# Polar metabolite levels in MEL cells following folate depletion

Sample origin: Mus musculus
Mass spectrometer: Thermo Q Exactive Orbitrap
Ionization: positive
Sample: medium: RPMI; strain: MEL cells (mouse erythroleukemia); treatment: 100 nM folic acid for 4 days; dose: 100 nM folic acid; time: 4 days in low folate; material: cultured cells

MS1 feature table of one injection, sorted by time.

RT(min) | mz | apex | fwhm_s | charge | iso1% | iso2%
7.49 | 453.405 | 2.6e5 | 22 | 1 | 36 | -
7.49 | 220.093 | 2.5e5 | 16 | - | - | -
7.49 | 506.347 | 2.5e5 | 11 | - | - | -
7.49 | 158.092 | 2.4e5 | 18 | - | - | -
7.49 | 97.991 | 2.2e5 | 76 | - | - | -
7.49 | 343.259 | 1.9e5 | 14 | 1 | 35 | -
7.49 | 131.118 | 1.7e5 | 69 | - | - | -
7.49 | 417.040 | 1.4e5 | 7 | - | - | -
7.49 | 385.219 | 1.4e5 | 21 | - | - | -
7.49 | 256.175 | 1.2e5 | 17 | - | - | -
7.49 | 498.280 | 1.2e5 | 11 | - | - | -
7.49 | 536.165 | 1.0e5 | 7 | - | - | -
7.49 | 457.111 | 1.0e5 | 10 | - | - | -
7.49 | 308.116 | 9.7e4 | 7 | - | - | -
7.49 | 468.389 | 9.4e4 | 11 | - | - | -
7.49 | 264.107 | 8.6e4 | 7 | - | - | -
7.49 | 348.070 | 8.4e4 | 7 | - | - | -
7.49 | 436.960 | 7.5e4 | 7 | - | - | -
7.49 | 274.104 | 7.5e4 | 7 | - | - | -
7.49 | 400.243 | 7.3e4 | 7 | - | - | -
7.49 | 261.120 | 7.3e4 | 7 | - | - | -
7.49 | 409.269 | 7.1e4 | 16 | - | - | -
7.49 | 364.342 | 6.6e4 | 7 | - | - | -
7.49 | 274.133 | 6.0e4 | 7 | - | - | -
7.53 | 194.118 | 4.4e5 | 237 | - | - | -
7.53 | 194.085 | 4.2e5 | 46 | - | - | -
7.53 | 378.132 | 2.8e5 | 9 | 1 | 21 | -
7.53 | 174.998 | 2.2e5 | 16 | - | - | -
7.53 | 409.183 | 1.9e5 | 15 | - | - | -
7.53 | 185.184 | 1.8e5 | 32 | - | - | -
7.53 | 246.097 | 1.5e5 | 11 | - | - | -
7.53 | 227.114 | 1.2e5 | 9 | - | - | -
7.53 | 257.124 | 1.1e5 | 26 | - | - | -
7.53 | 514.313 | 1.0e5 | 9 | - | - | -
7.53 | 272.138 | 1.0e5 | 8 | - | - | -
7.53 | 398.203 | 9.8e4 | 7 | - | - | -
7.53 | 311.185 | 9.4e4 | 7 | - | - | -
7.53 | 442.243 | 9.0e4 | 11 | - | - | -
7.53 | 256.154 | 8.8e4 | 9 | - | - | -
7.53 | 326.070 | 8.4e4 | 7 | - | - | -
7.53 | 421.335 | 7.8e4 | 7 | - | - | -
7.53 | 343.295 | 7.8e4 | 7 | - | - | -
7.53 | 447.346 | 7.7e4 | 14 | - | - | -
7.53 | 291.640 | 7.6e4 | 7 | - | - | -
7.53 | 400.305 | 7.4e4 | 7 | - | - | -
7.53 | 416.050 | 7.0e4 | 9 | - | - | -
7.53 | 329.243 | 6.7e4 | 9 | - | - | -
7.53 | 295.128 | 6.5e4 | 7 | - | - | -
7.53 | 297.242 | 6.4e4 | 7 | - | - | -
7.53 | 356.279 | 6.3e4 | 21 | - | - | -
7.53 | 308.186 | 6.2e4 | 7 | - | - | -
7.53 | 428.239 | 6.2e4 | 7 | - | - | -
7.53 | 286.176 | 6.1e4 | 7 | - | - | -
7.53 | 399.393 | 6.0e4 | 7 | - | - | -
7.53 | 389.214 | 6.0e4 | 7 | - | - | -
7.53 | 388.255 | 5.8e4 | 7 | - | - | -
7.53 | 310.140 | 5.6e4 | 7 | - | - | -
7.53 | 346.259 | 5.5e4 | 7 | - | - | -
7.56 | 154.044 | 4.1e5 | 223 | - | - | -
7.56 | 183.149 | 1.5e5 | 67 | - | - | -
7.56 | 298.096 | 1.4e5 | 78 | - | - | -
7.56 | 215.139 | 1.4e5 | 11 | - | - | -
7.56 | 116.053 | 1.3e5 | 65 | - | - | -
7.56 | 186.196 | 1.3e5 | 67 | - | - | -
7.56 | 228.232 | 1.2e5 | 30 | - | - | -
7.56 | 733.555 | 1.0e5 | 16 | - | - | -
7.56 | 266.091 | 8.3e4 | 11 | - | - | -
7.56 | 100.112 | 7.8e4 | 25 | - | - | -
7.56 | 339.180 | 7.1e4 | 7 | - | - | -
7.56 | 260.149 | 6.8e4 | 7 | - | - | -
7.56 | 297.169 | 6.4e4 | 7 | - | - | -
7.56 | 415.211 | 6.0e4 | 16 | - | - | -
7.56 | 371.327 | 5.4e4 | 7 | - | - | -
7.56 | 370.132 | 5.4e4 | 7 | - | - | -
7.60 | 129.139 | 1.3e5 | 69 | - | - | -
7.60 | 230.140 | 1.2e5 | 76 | - | - | -
7.60 | 250.051 | 1.2e5 | 28 | - | - | -
7.60 | 124.024 | 1.1e5 | 9 | - | - | -
7.60 | 231.170 | 9.9e4 | 14 | - | - | -
7.60 | 125.038 | 9.2e4 | 58 | - | - | -
7.60 | 384.187 | 7.8e4 | 16 | - | - | -
7.60 | 352.321 | 7.4e4 | 38 | - | - | -
7.60 | 125.107 | 6.9e4 | 23 | - | - | -
7.60 | 305.171 | 6.2e4 | 7 | - | - | -
7.60 | 293.151 | 5.5e4 | 7 | - | - | -
7.64 | 229.199 | 1.3e5 | 69 | - | - | -
7.64 | 758.568 | 1.0e5 | 23 | - | - | -
7.64 | 151.096 | 8.6e4 | 62 | - | - | -
7.64 | 247.166 | 8.5e4 | 65 | - | - | -
7.64 | 153.051 | 8.1e4 | 25 | - | - | -
7.64 | 297.242 | 5.4e4 | 9 | - | - | -
7.66 | 404.148 | 2.1e5 | 18 | - | - | -
7.68 | 119.049 | 5.7e5 | 11 | - | - | -
7.68 | 147.044 | 5.0e5 | 16 | - | - | -
7.68 | 422.159 | 4.3e5 | 25 | 1 | 17 | 1
7.68 | 343.234 | 3.7e5 | 17 | 1 | 16 | -
7.68 | 130.068 | 3.1e5 | 14 | - | - | -
7.68 | 72.081 | 3.1e5 | 62 | - | - | -
7.68 | 263.076 | 2.5e5 | 20 | 1 | 14 | -
7.68 | 403.171 | 1.8e5 | 13 | 1 | 8 | -
